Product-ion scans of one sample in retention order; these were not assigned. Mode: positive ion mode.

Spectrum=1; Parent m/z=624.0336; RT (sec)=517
* (393.970, 33)
* (455.986, 24)
* (475.994, 30)
* (477.990, 62)
* (540.005, 116)
* (558.017, 36)
* (622.029, 1000)
* (624.033, 23)
//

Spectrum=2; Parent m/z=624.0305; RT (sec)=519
* (331.953, 25)
* (351.961, 23)
* (393.970, 35)
* (455.986, 29)
* (475.994, 36)
* (477.989, 48)
* (540.006, 119)
* (558.016, 48)
* (622.030, 1000)
* (624.033, 24)
//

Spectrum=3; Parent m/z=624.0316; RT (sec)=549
* (393.970, 49)
* (415.972, 22)
* (455.985, 27)
* (475.993, 30)
* (477.989, 51)
* (540.005, 141)
* (541.005, 24)
* (558.016, 44)
* (622.029, 1000)
* (624.033, 23)
//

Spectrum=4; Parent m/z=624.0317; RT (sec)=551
* (393.970, 43)
* (413.974, 29)
* (455.986, 33)
* (475.992, 39)
* (477.989, 65)
* (540.005, 146)
* (541.008, 27)
* (558.014, 45)
* (622.028, 1000)
* (624.032, 29)
//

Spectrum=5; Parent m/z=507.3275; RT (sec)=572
* (131.086, 132)
* (134.967, 121)
* (190.964, 117)
* (193.964, 127)
* (244.123, 119)
* (295.024, 117)
* (307.903, 132)
* (355.192, 123)
* (440.272, 129)
* (507.329, 1000)
//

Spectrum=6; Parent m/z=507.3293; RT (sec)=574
* (137.102, 141)
* (254.080, 122)
* (285.897, 119)
* (317.113, 112)
* (323.192, 114)
* (351.169, 110)
* (353.202, 131)
* (357.256, 115)
* (381.206, 109)
* (507.329, 1000)
//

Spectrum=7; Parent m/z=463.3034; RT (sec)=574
* (136.122, 132)
* (184.131, 125)
* (185.114, 172)
* (186.116, 132)
* (223.062, 173)
* (274.825, 188)
* (303.179, 129)
* (321.873, 123)
* (374.216, 119)
* (463.300, 1000)
//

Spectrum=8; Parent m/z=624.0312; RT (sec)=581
* (331.954, 23)
* (393.970, 31)
* (413.975, 28)
* (455.987, 28)
* (475.993, 33)
* (477.989, 69)
* (540.005, 136)
* (558.015, 47)
* (622.029, 1000)
//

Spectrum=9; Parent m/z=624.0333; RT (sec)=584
* (393.970, 33)
* (413.975, 22)
* (415.970, 23)
* (455.984, 26)
* (475.991, 27)
* (477.987, 47)
* (540.005, 128)
* (558.015, 37)
* (622.029, 1000)
* (624.034, 25)
//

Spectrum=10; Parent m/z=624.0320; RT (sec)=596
* (331.952, 22)
* (393.971, 40)
* (415.972, 29)
* (455.986, 32)
* (475.992, 32)
* (477.988, 77)
* (540.006, 132)
* (558.014, 52)
* (622.029, 1000)
* (624.033, 31)
//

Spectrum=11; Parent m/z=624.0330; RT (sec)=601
* (393.970, 36)
* (413.975, 30)
* (415.973, 24)
* (455.988, 31)
* (475.994, 36)
* (477.988, 55)
* (540.005, 130)
* (558.016, 52)
* (622.029, 1000)
* (624.031, 21)
//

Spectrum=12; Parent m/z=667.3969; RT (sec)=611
* (102.080, 137)
* (110.073, 133)
* (289.803, 125)
* (373.267, 120)
* (494.781, 175)
* (557.937, 123)
* (558.012, 175)
* (622.030, 1000)
* (623.037, 302)
* (667.402, 362)
//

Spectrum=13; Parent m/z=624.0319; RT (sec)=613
* (331.953, 24)
* (393.970, 41)
* (455.987, 28)
* (475.991, 30)
* (477.988, 57)
* (540.005, 137)
* (541.007, 23)
* (558.015, 49)
* (622.029, 1000)
* (624.033, 27)
//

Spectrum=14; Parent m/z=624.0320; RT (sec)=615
* (331.952, 27)
* (393.970, 41)
* (455.986, 33)
* (475.994, 35)
* (477.989, 63)
* (540.005, 139)
* (541.009, 26)
* (558.016, 49)
* (622.029, 1000)
* (624.033, 26)
//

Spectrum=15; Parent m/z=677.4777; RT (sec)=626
* (124.079, 85)
* (195.787, 94)
* (211.880, 85)
* (218.047, 85)
* (308.112, 106)
* (343.225, 87)
* (393.295, 97)
* (433.757, 89)
* (480.978, 86)
* (677.479, 1000)
//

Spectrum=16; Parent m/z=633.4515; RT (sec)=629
* (135.175, 91)
* (139.052, 87)
* (161.001, 88)
* (208.038, 100)
* (255.981, 88)
* (281.185, 85)
* (318.058, 88)
* (461.792, 89)
* (465.305, 85)
* (633.452, 1000)
//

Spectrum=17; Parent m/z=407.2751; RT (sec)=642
* (134.972, 138)
* (194.940, 139)
* (194.990, 145)
* (245.068, 127)
* (295.155, 194)
* (296.151, 190)
* (303.181, 125)
* (328.231, 161)
* (339.224, 164)
* (407.274, 1000)
//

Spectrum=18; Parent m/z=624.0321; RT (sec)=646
* (393.972, 35)
* (413.976, 28)
* (415.972, 24)
* (455.988, 24)
* (475.990, 31)
* (477.990, 52)
* (540.005, 128)
* (558.017, 51)
* (622.029, 1000)
* (624.032, 23)
//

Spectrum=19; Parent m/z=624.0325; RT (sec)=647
* (393.971, 38)
* (413.976, 22)
* (415.972, 24)
* (455.988, 27)
* (475.994, 46)
* (477.991, 56)
* (540.006, 164)
* (541.007, 32)
* (558.017, 55)
* (622.030, 1000)
//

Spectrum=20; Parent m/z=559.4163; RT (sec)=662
* (160.012, 51)
* (165.095, 52)
* (208.816, 55)
* (232.094, 56)
* (304.179, 54)
* (306.241, 52)
* (327.222, 56)
* (435.132, 59)
* (486.250, 51)
* (559.417, 1000)
//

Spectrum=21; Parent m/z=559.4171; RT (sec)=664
* (125.068, 110)
* (171.115, 131)
* (198.864, 117)
* (276.921, 128)
* (286.059, 130)
* (331.133, 117)
* (355.188, 166)
* (373.236, 149)
* (385.868, 113)
* (559.418, 1000)
//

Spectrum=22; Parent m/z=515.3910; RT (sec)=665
* (97.862, 70)
* (190.986, 58)
* (244.912, 58)
* (277.961, 55)
* (284.940, 62)
* (361.880, 59)
* (492.313, 58)
* (510.431, 61)
* (511.951, 57)
* (515.390, 1000)
//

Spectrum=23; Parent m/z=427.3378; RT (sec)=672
* (117.963, 95)
* (176.984, 90)
* (182.898, 76)
* (199.001, 80)
* (249.984, 78)
* (319.837, 85)
* (322.926, 95)
* (363.186, 77)
* (365.212, 85)
* (427.337, 1000)
//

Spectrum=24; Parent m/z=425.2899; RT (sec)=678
* (124.963, 173)
* (149.940, 189)
* (172.031, 154)
* (173.014, 143)
* (295.199, 227)
* (299.195, 158)
* (313.207, 545)
* (328.186, 198)
* (331.216, 301)
* (425.291, 1000)
//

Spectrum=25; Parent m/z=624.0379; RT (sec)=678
* (331.955, 26)
* (393.974, 36)
* (413.979, 24)
* (455.990, 35)
* (475.996, 31)
* (477.992, 50)
* (540.010, 139)
* (558.020, 46)
* (622.034, 1000)
* (624.038, 30)
//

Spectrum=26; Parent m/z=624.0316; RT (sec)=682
* (393.969, 28)
* (413.976, 24)
* (455.986, 26)
* (475.993, 28)
* (477.987, 48)
* (540.005, 128)
* (541.007, 20)
* (558.016, 35)
* (622.028, 1000)
* (624.034, 33)
//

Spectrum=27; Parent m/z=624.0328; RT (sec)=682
* (393.970, 33)
* (413.975, 27)
* (415.972, 27)
* (455.984, 34)
* (475.993, 40)
* (477.989, 70)
* (540.005, 138)
* (558.016, 46)
* (622.029, 1000)
* (624.030, 25)
//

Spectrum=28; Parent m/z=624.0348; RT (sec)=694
* (393.972, 37)
* (413.976, 32)
* (415.971, 27)
* (455.986, 28)
* (475.990, 42)
* (477.988, 65)
* (540.006, 148)
* (558.015, 50)
* (622.029, 1000)
* (624.033, 29)
//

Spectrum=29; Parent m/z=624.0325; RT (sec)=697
* (393.971, 28)
* (413.976, 24)
* (415.973, 28)
* (455.986, 27)
* (475.994, 41)
* (477.988, 56)
* (540.005, 122)
* (558.017, 44)
* (622.029, 1000)
* (624.030, 30)
//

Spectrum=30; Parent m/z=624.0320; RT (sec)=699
* (393.971, 46)
* (415.972, 23)
* (455.986, 27)
* (475.991, 23)
* (477.987, 57)
* (540.005, 112)
* (558.015, 48)
* (622.029, 1000)
* (624.033, 22)
//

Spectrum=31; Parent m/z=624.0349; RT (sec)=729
* (331.954, 25)
* (393.972, 40)
* (455.988, 29)
* (475.995, 33)
* (477.991, 53)
* (540.008, 128)
* (541.009, 36)
* (558.017, 48)
* (622.033, 1000)
* (624.034, 31)
//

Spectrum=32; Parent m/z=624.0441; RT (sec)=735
* (331.962, 21)
* (393.976, 42)
* (413.984, 21)
* (415.978, 24)
* (455.993, 31)
* (476.001, 31)
* (477.996, 49)
* (540.014, 132)
* (558.026, 51)
* (622.039, 1000)
//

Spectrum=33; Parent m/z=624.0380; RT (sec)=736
* (393.973, 26)
* (415.977, 23)
* (455.990, 32)
* (475.997, 44)
* (477.993, 54)
* (540.009, 136)
* (541.013, 21)
* (558.020, 37)
* (622.033, 1000)
* (624.037, 21)
//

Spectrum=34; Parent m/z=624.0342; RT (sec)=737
* (331.952, 27)
* (393.970, 35)
* (413.977, 25)
* (455.988, 28)
* (475.994, 32)
* (477.987, 51)
* (540.006, 144)
* (558.016, 40)
* (622.029, 1000)
* (624.034, 25)
//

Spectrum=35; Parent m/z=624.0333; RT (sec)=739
* (393.968, 37)
* (413.976, 30)
* (415.971, 22)
* (455.987, 35)
* (475.992, 38)
* (477.989, 65)
* (540.005, 129)
* (558.016, 36)
* (622.028, 1000)
* (624.029, 22)
//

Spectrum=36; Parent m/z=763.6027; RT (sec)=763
* (184.073, 563)
* (185.076, 50)
* (393.296, 1000)
* (394.300, 266)
* (395.304, 36)
* (760.584, 24)
* (761.583, 29)
//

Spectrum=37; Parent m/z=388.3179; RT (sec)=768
* (101.056, 60)
* (129.055, 108)
* (149.022, 1000)
* (150.028, 100)
* (218.870, 62)
* (244.123, 62)
* (279.172, 122)
* (337.281, 62)
* (349.272, 93)
* (388.317, 103)
//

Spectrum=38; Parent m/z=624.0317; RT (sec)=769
* (331.953, 31)
* (393.971, 35)
* (413.975, 29)
* (415.973, 34)
* (455.986, 37)
* (475.993, 49)
* (477.989, 62)
* (540.005, 167)
* (558.015, 65)
* (622.028, 1000)
//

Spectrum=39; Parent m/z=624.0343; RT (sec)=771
* (393.968, 47)
* (413.974, 29)
* (415.971, 26)
* (455.986, 31)
* (475.991, 43)
* (477.988, 61)
* (540.005, 134)
* (558.016, 67)
* (622.029, 1000)
* (624.030, 24)
//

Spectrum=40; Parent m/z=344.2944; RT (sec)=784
* (112.841, 100)
* (209.193, 107)
* (215.020, 107)
* (227.286, 85)
* (230.127, 86)
* (230.151, 96)
* (260.909, 86)
* (329.270, 159)
* (330.284, 93)
* (344.294, 1000)
//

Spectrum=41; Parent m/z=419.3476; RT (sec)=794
* (121.036, 70)
* (145.016, 120)
* (149.022, 1000)
* (150.030, 119)
* (151.030, 64)
* (163.018, 66)
* (167.030, 79)
* (184.889, 73)
* (247.949, 77)
* (417.248, 93)
//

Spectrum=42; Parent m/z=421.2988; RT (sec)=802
* (101.067, 68)
* (149.019, 94)
* (170.990, 103)
* (184.884, 93)
* (309.176, 151)
* (365.237, 305)
* (366.244, 141)
* (366.278, 71)
* (419.257, 96)
* (421.298, 1000)
//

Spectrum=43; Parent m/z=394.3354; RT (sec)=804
* (134.092, 152)
* (135.094, 20)
* (251.156, 5)
* (322.243, 52)
* (323.249, 45)
* (324.252, 11)
* (394.336, 1000)
//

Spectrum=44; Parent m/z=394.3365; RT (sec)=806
* (106.062, 8)
* (134.093, 183)
* (135.095, 24)
* (322.243, 51)
* (323.251, 39)
* (324.253, 10)
* (394.337, 1000)
//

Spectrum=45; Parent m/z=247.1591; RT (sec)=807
* (107.055, 79)
* (124.083, 1000)
* (125.087, 100)
* (136.083, 72)
* (147.077, 81)
* (148.081, 214)
* (149.086, 74)
* (150.079, 84)
* (151.123, 78)
* (166.111, 95)
//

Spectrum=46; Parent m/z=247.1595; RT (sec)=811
* (107.058, 76)
* (108.057, 73)
* (108.928, 76)
* (114.964, 66)
* (124.082, 1000)
* (148.082, 281)
* (165.109, 115)
* (175.113, 68)
* (179.112, 77)
* (210.985, 77)
//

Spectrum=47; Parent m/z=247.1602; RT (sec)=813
* (98.091, 99)
* (102.051, 99)
* (124.083, 1000)
* (125.085, 171)
* (148.084, 409)
* (149.082, 96)
* (150.082, 99)
* (206.136, 127)
* (207.126, 111)
* (232.110, 108)
//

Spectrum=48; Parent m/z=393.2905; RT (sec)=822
* (134.091, 177)
* (149.020, 188)
* (155.040, 141)
* (168.038, 109)
* (258.084, 115)
* (265.251, 132)
* (281.173, 115)
* (297.040, 118)
* (313.164, 109)
* (393.291, 1000)
//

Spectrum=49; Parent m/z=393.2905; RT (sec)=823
* (134.093, 168)
* (137.133, 115)
* (149.019, 128)
* (158.955, 141)
* (184.985, 141)
* (189.000, 120)
* (227.031, 126)
* (281.164, 133)
* (388.123, 125)
* (393.288, 1000)
//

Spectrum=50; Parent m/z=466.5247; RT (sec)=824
* (95.081, 103)
* (131.950, 108)
* (133.007, 103)
* (134.027, 106)
* (165.113, 112)
* (178.049, 118)
* (182.984, 112)
* (296.222, 160)
* (299.949, 116)
* (466.525, 1000)
//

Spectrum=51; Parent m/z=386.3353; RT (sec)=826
* (137.131, 74)
* (149.135, 84)
* (162.965, 74)
* (198.183, 79)
* (225.041, 77)
* (231.213, 77)
* (332.087, 83)
* (347.210, 91)
* (384.143, 79)
* (386.337, 1000)
//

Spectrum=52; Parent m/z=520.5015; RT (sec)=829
* (132.101, 140)
* (252.265, 181)
* (259.027, 124)
* (264.263, 1000)
* (265.266, 312)
* (282.270, 136)
* (305.234, 131)
* (342.768, 122)
* (347.231, 124)
* (520.495, 172)
//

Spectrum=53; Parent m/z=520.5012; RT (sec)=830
* (184.885, 124)
* (252.266, 197)
* (264.265, 1000)
* (265.268, 195)
* (270.179, 136)
* (273.256, 132)
* (282.282, 197)
* (322.937, 130)
* (367.399, 136)
* (423.108, 126)
//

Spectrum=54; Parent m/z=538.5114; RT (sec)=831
* (252.263, 173)
* (264.264, 1000)
* (265.269, 181)
* (265.305, 50)
* (266.277, 91)
* (282.275, 238)
* (283.279, 74)
* (490.490, 40)
* (520.498, 46)
* (535.321, 50)
//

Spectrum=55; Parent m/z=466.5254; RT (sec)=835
* (147.996, 130)
* (151.152, 151)
* (180.127, 147)
* (184.893, 149)
* (223.205, 135)
* (287.172, 406)
* (296.332, 128)
* (397.076, 143)
* (464.412, 135)
* (466.528, 1000)
//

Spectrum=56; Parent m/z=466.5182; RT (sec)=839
* (111.115, 105)
* (169.024, 110)
* (174.040, 108)
* (285.808, 113)
* (303.155, 105)
* (374.105, 103)
* (379.213, 113)
* (464.285, 130)
* (464.403, 131)
* (466.518, 1000)
//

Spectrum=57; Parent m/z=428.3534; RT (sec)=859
* (118.888, 39)
* (129.979, 41)
* (158.952, 96)
* (190.930, 39)
* (197.045, 39)
* (327.204, 86)
* (371.152, 44)
* (413.333, 41)
* (425.467, 44)
* (428.354, 1000)
//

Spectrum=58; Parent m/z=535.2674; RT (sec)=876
* (109.090, 124)
* (176.051, 151)
* (206.869, 116)
* (266.083, 120)
* (315.151, 116)
* (343.183, 160)
* (345.158, 127)
* (365.129, 139)
* (533.296, 124)
* (535.266, 1000)
//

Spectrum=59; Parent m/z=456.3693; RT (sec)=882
* (184.956, 66)
* (191.088, 121)
* (207.852, 66)
* (244.140, 67)
* (253.017, 83)
* (410.813, 103)
* (413.232, 69)
* (446.712, 79)
* (453.315, 76)
* (456.371, 1000)
//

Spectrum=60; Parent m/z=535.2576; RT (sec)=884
* (130.139, 98)
* (140.091, 104)
* (158.946, 156)
* (196.046, 98)
* (211.076, 144)
* (233.052, 100)
* (283.246, 102)
* (285.875, 104)
* (533.286, 146)
* (535.260, 1000)
//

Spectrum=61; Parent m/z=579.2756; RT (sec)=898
* (149.142, 196)
* (162.052, 139)
* (168.052, 146)
* (173.059, 146)
* (247.038, 121)
* (272.819, 119)
* (327.181, 131)
* (373.184, 233)
* (441.250, 141)
* (579.271, 1000)
//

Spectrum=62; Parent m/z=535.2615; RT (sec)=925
* (162.976, 139)
* (168.870, 91)
* (227.065, 93)
* (337.082, 85)
* (351.192, 100)
* (368.127, 97)
* (467.209, 141)
* (532.320, 90)
* (533.204, 93)
* (535.262, 1000)
//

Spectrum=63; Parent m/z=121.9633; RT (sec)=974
* (65.953, 376)
* (83.060, 618)
* (91.040, 271)
* (91.979, 347)
* (95.069, 376)
* (103.951, 494)
* (105.950, 306)
* (107.060, 1000)
* (107.092, 335)
* (121.965, 688)
//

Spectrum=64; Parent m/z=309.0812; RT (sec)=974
* (145.960, 183)
* (186.990, 231)
* (227.029, 198)
* (228.014, 226)
* (229.011, 294)
* (230.013, 260)
* (231.005, 284)
* (251.029, 192)
* (268.054, 1000)
* (270.052, 509)
//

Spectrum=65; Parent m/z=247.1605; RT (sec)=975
* (107.057, 91)
* (124.083, 1000)
* (125.086, 92)
* (148.083, 318)
* (149.085, 24)
* (165.109, 110)
* (189.109, 51)
//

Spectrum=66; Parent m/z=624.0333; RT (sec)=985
* (393.969, 35)
* (413.977, 24)
* (455.986, 31)
* (475.992, 29)
* (477.988, 55)
* (540.005, 115)
* (558.016, 33)
* (622.029, 1000)
* (624.031, 24)
//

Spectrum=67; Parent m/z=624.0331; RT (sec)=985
* (393.970, 40)
* (415.971, 22)
* (455.987, 28)
* (475.993, 27)
* (477.988, 61)
* (540.006, 130)
* (558.016, 43)
* (622.029, 1000)
* (624.033, 28)
//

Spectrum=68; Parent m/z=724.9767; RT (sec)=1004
* (264.874, 150)
* (266.920, 132)
* (282.883, 165)
* (519.991, 144)
* (649.519, 137)
* (681.950, 289)
* (701.960, 1000)
* (702.960, 197)
* (703.962, 380)
* (711.949, 276)
//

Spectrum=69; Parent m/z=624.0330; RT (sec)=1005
* (393.970, 26)
* (413.975, 21)
* (415.971, 20)
* (455.985, 27)
* (475.992, 24)
* (477.987, 57)
* (540.005, 117)
* (558.016, 50)
* (622.029, 1000)
* (624.032, 23)
//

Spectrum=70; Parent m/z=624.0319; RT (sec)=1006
* (393.969, 29)
* (413.975, 24)
* (415.971, 22)
* (455.985, 34)
* (475.993, 34)
* (477.989, 52)
* (540.005, 122)
* (558.015, 44)
* (622.029, 1000)
* (624.034, 27)
//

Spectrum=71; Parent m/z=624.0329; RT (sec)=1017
* (393.970, 29)
* (455.985, 28)
* (475.992, 36)
* (477.988, 43)
* (540.005, 111)
* (558.014, 44)
* (622.029, 1000)
//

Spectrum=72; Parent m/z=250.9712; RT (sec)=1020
* (113.962, 361)
* (114.961, 106)
* (115.959, 1000)
* (117.956, 148)
* (133.971, 202)
* (185.923, 233)
* (203.884, 99)
* (203.941, 121)
* (220.909, 103)
* (242.891, 100)
//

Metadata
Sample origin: Homo sapiens
Instrument: maXis
Study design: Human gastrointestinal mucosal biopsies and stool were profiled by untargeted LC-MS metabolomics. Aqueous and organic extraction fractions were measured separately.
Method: aqueous extract, maXis
Material: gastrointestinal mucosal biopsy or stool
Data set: Human dataset
